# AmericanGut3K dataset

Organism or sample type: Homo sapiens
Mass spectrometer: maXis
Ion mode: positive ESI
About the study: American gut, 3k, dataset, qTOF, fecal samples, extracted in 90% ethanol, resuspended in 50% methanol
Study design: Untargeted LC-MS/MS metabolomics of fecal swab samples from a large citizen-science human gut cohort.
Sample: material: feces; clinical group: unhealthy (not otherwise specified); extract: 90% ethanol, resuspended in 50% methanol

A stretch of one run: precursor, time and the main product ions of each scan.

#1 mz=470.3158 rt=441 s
470.317 91
458.278 22
421.235 27
357.252 26
333.190 54
284.265 235
283.263 999
239.236 76
188.103 31
177.114 42
133.086 60
99.118 23
95.084 39
89.059 98

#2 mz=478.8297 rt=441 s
470.314 28
327.286 35
285.271 49
284.267 241
283.263 999
283.185 33
255.227 90
239.235 79
221.138 31
199.174 42
177.111 49
133.085 149
89.059 213
87.045 36

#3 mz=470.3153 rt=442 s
470.322 41
377.212 36
285.268 45
284.267 196
283.264 999
239.237 105
177.110 62
175.093 25
166.091 52
133.086 53
97.102 28
89.060 92
85.100 23
83.088 27

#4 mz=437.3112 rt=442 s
285.273 22
284.266 185
283.263 999
239.238 54
221.141 48
177.113 164
133.085 226
124.079 21
107.071 27
98.983 89
89.060 295
85.100 21

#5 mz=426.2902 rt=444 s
393.209 95
322.310 256
308.264 102
285.193 125
284.256 122
283.263 999
240.242 95
239.241 145
188.108 155
177.114 122
137.134 243
95.083 217
89.061 171
83.084 99

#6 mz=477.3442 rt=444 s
402.150 35
283.262 276
280.068 31
257.240 47
256.233 209
255.267 40
255.232 999
239.161 31
227.101 29
221.139 84
215.125 29
156.805 31
147.122 31
117.091 29

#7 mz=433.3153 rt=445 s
409.704 30
374.207 25
284.204 25
283.258 32
267.259 21
257.237 36
256.242 135
255.232 999
174.998 32
171.137 46
116.996 21
98.984 147
95.088 24
89.050 21

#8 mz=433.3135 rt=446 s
355.284 23
283.261 84
256.235 195
255.231 999
171.141 31
170.111 24
151.149 20
133.090 20
116.998 26
98.985 212

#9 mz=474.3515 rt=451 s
474.348 55
471.340 70
357.262 52
356.286 29
309.277 30
307.112 46
285.268 42
284.264 194
283.264 999
251.049 24
147.118 25
123.115 25
120.967 34
81.070 24

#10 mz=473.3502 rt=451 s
473.349 170
471.311 53
470.306 75
469.254 46
309.289 54
284.267 205
283.263 999
237.220 49
209.133 43
199.129 42
141.132 55
99.042 45
87.045 66
83.083 61

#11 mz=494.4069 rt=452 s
479.384 27
478.380 29
477.373 95
284.267 302
283.263 999
117.092 29
98.986 47

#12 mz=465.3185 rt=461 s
465.323 999
454.903 105
437.250 80
406.300 80
405.299 105
377.210 105
347.337 87
283.030 94
227.207 132
177.111 96
164.125 78
144.077 80
109.102 103
83.086 125
